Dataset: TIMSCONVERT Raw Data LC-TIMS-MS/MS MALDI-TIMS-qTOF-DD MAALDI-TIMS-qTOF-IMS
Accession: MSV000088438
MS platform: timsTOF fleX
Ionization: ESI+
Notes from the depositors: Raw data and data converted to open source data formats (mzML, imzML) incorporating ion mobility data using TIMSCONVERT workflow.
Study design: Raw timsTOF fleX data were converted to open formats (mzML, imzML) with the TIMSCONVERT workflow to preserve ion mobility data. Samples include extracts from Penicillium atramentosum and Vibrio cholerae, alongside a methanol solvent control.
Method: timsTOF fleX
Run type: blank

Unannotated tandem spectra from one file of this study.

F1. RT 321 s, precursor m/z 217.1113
[217.112, 129];[217.109, 1000];[203.084, 199];[198.049, 336];[152.952, 181];[134.944, 328];[132.932, 100];[118.940, 288]

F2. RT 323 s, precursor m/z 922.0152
[922.026, 185];[922.021, 626];[922.016, 1000];[922.011, 344];[922.006, 442];[922.002, 484];[813.440, 52];[741.423, 95];[701.418, 67];[700.477, 48];[688.645, 48];[626.504, 50];[560.603, 61];[95.011, 56]

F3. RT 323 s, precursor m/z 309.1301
[309.133, 1000];[309.130, 356];[291.089, 67];[229.015, 62];[226.987, 102];[226.897, 62];[226.820, 48];[188.827, 63];[186.828, 88];[156.892, 97];[151.008, 86];[111.044, 68];[98.955, 65];[95.048, 51]

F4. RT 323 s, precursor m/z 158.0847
[158.088, 732];[158.086, 647];[158.084, 386];[158.082, 328];[143.076, 426];[142.066, 307];[130.067, 1000];[130.065, 809];[116.066, 298];[115.058, 508];[115.057, 304];[115.055, 356];[103.057, 896];[103.055, 511]

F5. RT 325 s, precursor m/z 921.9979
[922.011, 1000];[922.006, 640];[922.002, 432];[882.413, 33];[864.311, 17];[844.418, 62];[818.450, 48];[814.684, 43];[795.498, 36];[618.571, 56];[443.011, 27];[125.997, 37]

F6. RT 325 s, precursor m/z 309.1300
[309.130, 1000];[268.012, 324];[255.096, 115];[247.066, 440];[230.872, 346];[186.830, 368];[186.828, 533];[184.833, 363];[132.883, 324]

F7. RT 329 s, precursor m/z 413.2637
[413.267, 1000];[327.230, 105];[190.010, 103];[115.960, 105]

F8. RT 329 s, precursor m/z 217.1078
[217.112, 198];[217.109, 373];[217.107, 1000];[205.098, 42];[171.046, 94];[156.965, 96];[140.961, 79];[139.976, 38];[138.955, 118];[134.942, 127];[133.929, 157];[98.996, 74]

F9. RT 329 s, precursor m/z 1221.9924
[1221.996, 482];[1221.985, 1000];[1102.352, 109];[1065.224, 18];[998.446, 64];[947.229, 48];[247.944, 73]

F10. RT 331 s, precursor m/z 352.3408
[329.329, 208];[329.326, 496];[329.320, 255];[312.322, 266];[312.319, 248];[311.332, 234];[311.320, 456];[311.318, 474];[311.315, 1000];[311.312, 690];[307.285, 241];[127.094, 245];[113.082, 255];[99.063, 266]

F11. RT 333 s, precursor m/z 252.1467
[252.149, 563];[252.147, 547];[252.144, 310];[194.866, 335];[194.864, 241];[136.088, 269];[136.062, 359];[128.064, 245];[104.110, 428];[104.109, 927];[104.107, 1000];[104.105, 445];[99.985, 249];[95.088, 298]

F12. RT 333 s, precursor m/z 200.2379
[200.241, 825];[200.238, 1000];[117.151, 16];[117.147, 16];[116.156, 15];[116.147, 56];[116.146, 70];[116.144, 62];[116.142, 11];[114.130, 16]

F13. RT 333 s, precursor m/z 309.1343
[309.138, 263];[309.135, 428];[309.133, 1000];[309.130, 251];[286.892, 83];[266.059, 79];[250.809, 102];[247.019, 89];[227.056, 70];[222.057, 66];[197.016, 73];[188.920, 139];[148.901, 79];[130.888, 66]

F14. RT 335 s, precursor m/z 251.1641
[211.065, 320];[211.029, 336];[209.084, 352];[171.012, 348];[141.090, 522];[132.928, 206];[110.979, 376];[104.110, 401];[104.109, 1000];[99.984, 304]

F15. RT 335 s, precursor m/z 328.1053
[328.109, 1000];[306.101, 602];[299.110, 576];[281.122, 444];[244.870, 449];[244.791, 801];[244.776, 500];[228.067, 576];[192.850, 439];[186.832, 464];[156.048, 500];[155.065, 495];[145.069, 439];[115.055, 464]

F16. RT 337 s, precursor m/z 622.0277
[622.035, 469];[622.031, 1000];[622.027, 326];[622.023, 220];[587.824, 35];[579.752, 63];[565.797, 52];[565.617, 22];[558.722, 45];[551.718, 62];[546.693, 41];[540.015, 69];[247.999, 37];[138.908, 55]

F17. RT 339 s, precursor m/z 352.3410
[352.344, 431];[329.326, 294];[329.323, 319];[312.317, 559];[311.320, 627];[311.318, 368];[311.315, 985];[311.309, 368];[227.225, 319];[213.204, 299];[113.084, 323];[100.068, 319];[99.065, 417];[99.063, 1000]

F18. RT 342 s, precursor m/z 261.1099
[261.113, 1000];[261.111, 488];[261.108, 382];[220.971, 97];[218.857, 106];[202.978, 357];[184.835, 145];[184.833, 753];[178.890, 280];[150.898, 338]

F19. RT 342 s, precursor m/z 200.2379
[200.241, 1000];[200.238, 179];[117.153, 16];[116.149, 25];[116.146, 17]

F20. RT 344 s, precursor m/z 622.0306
[622.039, 465];[622.035, 1000];[622.031, 760];[622.027, 276];[622.023, 286];[559.645, 51];[554.521, 41];[544.607, 38];[541.705, 38];[469.050, 45];[334.780, 44];[225.931, 40];[214.998, 56];[164.922, 46]

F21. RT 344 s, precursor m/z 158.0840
[158.086, 582];[158.084, 440];[158.082, 144];[143.074, 259];[131.073, 165];[131.071, 140];[130.065, 399];[115.058, 280];[115.055, 1000];[114.047, 156];[104.047, 191];[103.057, 163];[103.055, 496];[95.051, 142]

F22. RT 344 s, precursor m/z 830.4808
[825.028, 356];[809.986, 352];[800.976, 1000];[704.934, 457];[701.531, 339];[696.605, 352];[676.351, 309];[666.658, 339];[637.569, 278];[627.775, 274];[622.662, 322];[594.621, 287];[239.128, 278];[168.125, 352]

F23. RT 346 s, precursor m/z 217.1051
[217.107, 1000];[217.105, 250];[138.964, 131];[136.924, 91];[134.944, 102];[122.961, 77];[120.953, 91]

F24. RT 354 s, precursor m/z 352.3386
[352.335, 316];[329.332, 469];[329.329, 459];[312.322, 378];[312.317, 321];[312.311, 349];[311.318, 459];[311.315, 1000];[273.260, 387];[231.221, 354];[204.180, 445];[111.119, 349];[97.048, 321];[95.087, 311]

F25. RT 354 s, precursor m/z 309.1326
[309.135, 872];[309.133, 1000];[309.130, 358];[292.203, 151];[266.186, 233];[255.099, 151];[235.091, 205];[222.123, 188];[209.118, 161];[184.835, 184];[179.957, 226];[143.986, 184];[136.084, 279];[133.102, 158]

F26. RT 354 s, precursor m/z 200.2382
[200.241, 1000];[200.238, 851];[116.144, 189]

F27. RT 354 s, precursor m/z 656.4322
[656.440, 536];[656.432, 824];[656.424, 941];[648.432, 608];[648.420, 401];[287.699, 369];[286.170, 496];[282.190, 383];[281.689, 532];[245.125, 401];[177.113, 658];[133.089, 622];[133.087, 1000];[102.068, 387]

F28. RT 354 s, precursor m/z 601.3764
[570.094, 680];[522.976, 865];[448.288, 647];[423.269, 583];[389.244, 583];[344.900, 769];[287.147, 596];[228.150, 628];[207.121, 635];[205.141, 647];[157.088, 801];[133.087, 660];[103.039, 833];[102.071, 1000]

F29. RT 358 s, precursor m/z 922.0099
[922.021, 423];[922.016, 1000];[922.011, 861];[922.006, 274];[922.002, 621];[921.997, 292];[876.307, 51];[843.481, 65];[835.642, 49];[672.497, 52];[670.560, 51];[622.555, 63];[204.090, 50];[155.000, 60]

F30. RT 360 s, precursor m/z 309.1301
[309.133, 1000];[309.130, 469];[290.170, 239];[273.080, 119];[250.804, 186];[248.833, 28];[248.810, 156];[247.136, 58];[221.140, 100];[212.984, 206];[212.927, 167];[207.069, 167];[192.822, 133];[174.047, 189]

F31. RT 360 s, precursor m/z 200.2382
[200.241, 1000];[200.238, 587];[116.144, 221];[114.131, 65]

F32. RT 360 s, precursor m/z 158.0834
[158.086, 1000];[158.082, 473];[131.064, 170];[130.071, 143];[130.067, 471];[117.071, 154];[115.057, 667];[115.053, 394];[114.052, 178];[114.035, 244];[113.042, 158];[106.069, 176];[103.058, 133];[103.055, 360]

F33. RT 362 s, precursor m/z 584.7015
[567.343, 329];[486.325, 314];[452.259, 493];[443.274, 261];[381.217, 324];[344.196, 493];[311.164, 522];[286.208, 512];[237.148, 362];[177.117, 300];[168.109, 517];[147.105, 324];[103.041, 348];[103.039, 1000]

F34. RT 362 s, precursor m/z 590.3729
[456.962, 277];[398.748, 268];[360.879, 301];[332.200, 247];[319.871, 271];[315.713, 242];[311.686, 219];[309.872, 271];[213.146, 273];[177.117, 245];[103.044, 322];[103.041, 1000];[102.069, 632];[102.068, 312]

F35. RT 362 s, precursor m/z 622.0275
[622.035, 437];[622.031, 1000];[622.027, 396];[622.023, 177];[569.562, 41];[548.883, 46];[543.815, 76];[524.810, 51];[481.695, 44];[428.219, 88];[247.936, 46];[164.926, 19];[133.087, 54];[124.082, 61]

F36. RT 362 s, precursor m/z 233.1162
[206.126, 141];[205.127, 122];[205.125, 394];[175.937, 167];[152.896, 165];[149.063, 530];[149.061, 589];[128.064, 143];[121.045, 169];[121.041, 312];[121.034, 129];[121.033, 160];[121.031, 1000];[121.029, 542]

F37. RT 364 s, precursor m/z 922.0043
[922.016, 1000];[922.011, 361];[922.006, 614];[922.002, 541];[905.631, 71];[889.364, 78];[824.538, 80];[813.480, 78];[806.460, 76];[786.556, 68];[703.600, 83];[638.586, 56];[159.095, 122];[131.084, 119]

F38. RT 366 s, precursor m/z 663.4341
[657.412, 486];[655.432, 520];[651.397, 530];[389.758, 492];[363.914, 530];[335.217, 470];[303.202, 707];[302.704, 591];[191.134, 558];[157.088, 542];[133.087, 1000];[131.073, 663];[124.082, 558];[103.041, 475]

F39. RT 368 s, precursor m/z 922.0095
[922.021, 396];[922.016, 310];[922.011, 1000];[922.006, 462];[922.002, 369];[897.181, 93];[866.320, 47];[825.759, 67];[825.568, 78];[825.536, 44];[741.479, 46];[660.515, 47];[595.604, 42];[188.105, 74]

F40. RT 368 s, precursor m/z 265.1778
[265.181, 1000];[265.176, 169];[220.107, 231];[206.027, 212];[205.091, 206];[185.091, 243];[184.833, 492];[176.126, 228];[167.090, 252];[133.065, 197];[133.016, 228];[115.058, 169];[107.082, 261];[95.085, 151]

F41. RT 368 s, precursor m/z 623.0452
[621.385, 422];[540.819, 361];[409.923, 570];[374.236, 426];[320.185, 426];[314.224, 356];[296.177, 356];[202.106, 394];[133.091, 590];[133.087, 1000];[131.071, 369];[117.091, 369];[103.076, 619];[102.068, 783]

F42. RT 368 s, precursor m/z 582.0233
[576.352, 406];[547.991, 232];[384.253, 266];[345.223, 251];[320.191, 293];[303.827, 241];[259.805, 316];[230.155, 236];[133.089, 278];[133.087, 251];[104.044, 335];[103.042, 527];[103.041, 241];[103.039, 1000]

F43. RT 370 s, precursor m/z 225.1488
[225.153, 1000];[225.150, 464];[225.148, 164];[210.125, 51];[149.100, 48];[139.078, 29];[123.081, 55];[123.049, 44];[121.102, 39];[121.066, 50];[117.072, 28];[111.081, 52];[109.065, 95];[107.049, 47]

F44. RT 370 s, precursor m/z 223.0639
[209.011, 47];[208.037, 117];[208.034, 79];[207.037, 378];[207.035, 1000];[207.033, 170];[164.987, 60];[160.958, 55];[137.011, 49];[133.018, 44];[133.016, 68];[121.015, 53];[115.006, 60];[115.004, 72]

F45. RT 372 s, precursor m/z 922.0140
[922.026, 537];[922.021, 908];[922.016, 576];[922.011, 309];[922.006, 327];[922.002, 1000];[903.416, 97];[841.302, 118];[828.390, 136];[759.383, 55];[745.443, 134];[642.562, 52];[574.589, 118];[115.050, 73]

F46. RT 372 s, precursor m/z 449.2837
[226.159, 35];[226.157, 78];[226.154, 122];[226.152, 81];[226.143, 21];[225.184, 22];[225.153, 1000];[225.150, 853];[225.148, 184];[152.084, 23];[138.136, 25];[107.089, 45];[97.070, 25];[97.066, 20]

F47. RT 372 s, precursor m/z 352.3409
[329.329, 427];[329.326, 344];[312.319, 554];[311.315, 1000];[311.312, 417];[225.153, 268];[213.208, 290];[185.173, 312];[129.112, 250];[127.096, 250];[115.090, 330];[101.079, 308];[99.117, 384];[99.063, 272]

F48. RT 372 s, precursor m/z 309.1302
[309.133, 1000];[309.130, 257];[265.083, 107];[250.821, 115];[250.809, 120];[241.038, 81];[236.134, 89];[193.125, 110];[186.835, 87];[162.057, 132];[148.000, 81];[130.067, 133];[130.065, 102];[101.063, 102]

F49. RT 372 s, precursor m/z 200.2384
[200.241, 1000];[200.238, 443];[116.146, 51]

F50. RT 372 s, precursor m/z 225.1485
[225.150, 1000];[149.098, 22];[139.042, 20];[121.104, 40];[121.066, 18];[109.068, 21];[109.067, 32];[109.065, 15];[107.087, 16];[105.074, 19];[105.070, 16];[97.068, 19];[96.057, 16];[95.050, 18]

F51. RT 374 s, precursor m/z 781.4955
[781.498, 247];[772.481, 379];[708.063, 202];[545.039, 95];[435.457, 107];[205.111, 313];[175.116, 407];[129.096, 354];[121.088, 140];[117.093, 317];[115.077, 309];[103.041, 251];[103.039, 1000];[102.066, 576]

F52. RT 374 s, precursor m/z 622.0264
[622.035, 1000];[622.031, 715];[622.027, 363];[622.023, 195];[589.211, 24];[539.714, 9];[447.743, 60];[444.532, 75];[269.945, 49];[155.021, 68];[125.969, 21];[103.991, 50]

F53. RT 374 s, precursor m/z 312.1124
[312.116, 1000];[312.113, 382];[312.110, 126];[271.091, 30];[253.871, 29];[227.039, 34];[225.855, 31];[194.844, 39];[140.060, 28];[130.067, 53];[130.065, 51];[129.060, 30];[123.011, 27];[115.057, 32]

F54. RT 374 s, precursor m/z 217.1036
[217.107, 460];[217.105, 1000];[204.058, 101];[159.995, 292];[156.961, 195];[117.072, 269];[116.934, 151];[116.932, 228]

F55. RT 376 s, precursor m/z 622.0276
[622.035, 1000];[622.031, 747];[622.027, 280];[622.023, 278];[620.329, 164];[605.028, 284];[542.559, 125];[518.357, 127];[503.654, 108];[498.698, 143];[473.709, 147];[375.751, 145];[220.874, 125];[145.018, 189]

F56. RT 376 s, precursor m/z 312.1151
[312.116, 1000];[312.113, 728];[284.124, 62];[243.093, 52];[220.079, 54];[218.091, 52];[191.064, 55];[143.072, 73];[143.064, 77];[130.091, 65];[115.057, 89];[115.055, 77]

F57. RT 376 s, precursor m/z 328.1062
[328.109, 1000];[328.106, 525];[310.100, 686];[300.114, 225];[300.111, 314];[286.098, 194];[271.107, 213];[206.074, 254];[155.061, 201];[152.063, 225];[118.068, 192];[107.069, 240];[104.059, 177];[103.055, 213]

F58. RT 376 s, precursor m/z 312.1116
[312.116, 1000];[312.113, 309];[296.098, 50];[284.121, 47];[282.108, 52];[242.101, 62];[143.074, 54];[130.067, 81];[118.045, 55];[116.052, 50];[115.060, 56];[115.057, 126];[114.052, 54];[103.058, 59]

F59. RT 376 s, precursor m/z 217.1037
[176.932, 887];[156.963, 629];[155.070, 871];[114.933, 1000]

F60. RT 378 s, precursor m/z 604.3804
[602.865, 574];[598.631, 458];[595.357, 410];[480.409, 442];[437.011, 398];[342.951, 438];[319.216, 578];[284.859, 514];[278.175, 458];[241.163, 422];[235.120, 390];[176.100, 390];[133.087, 1000];[131.105, 395]
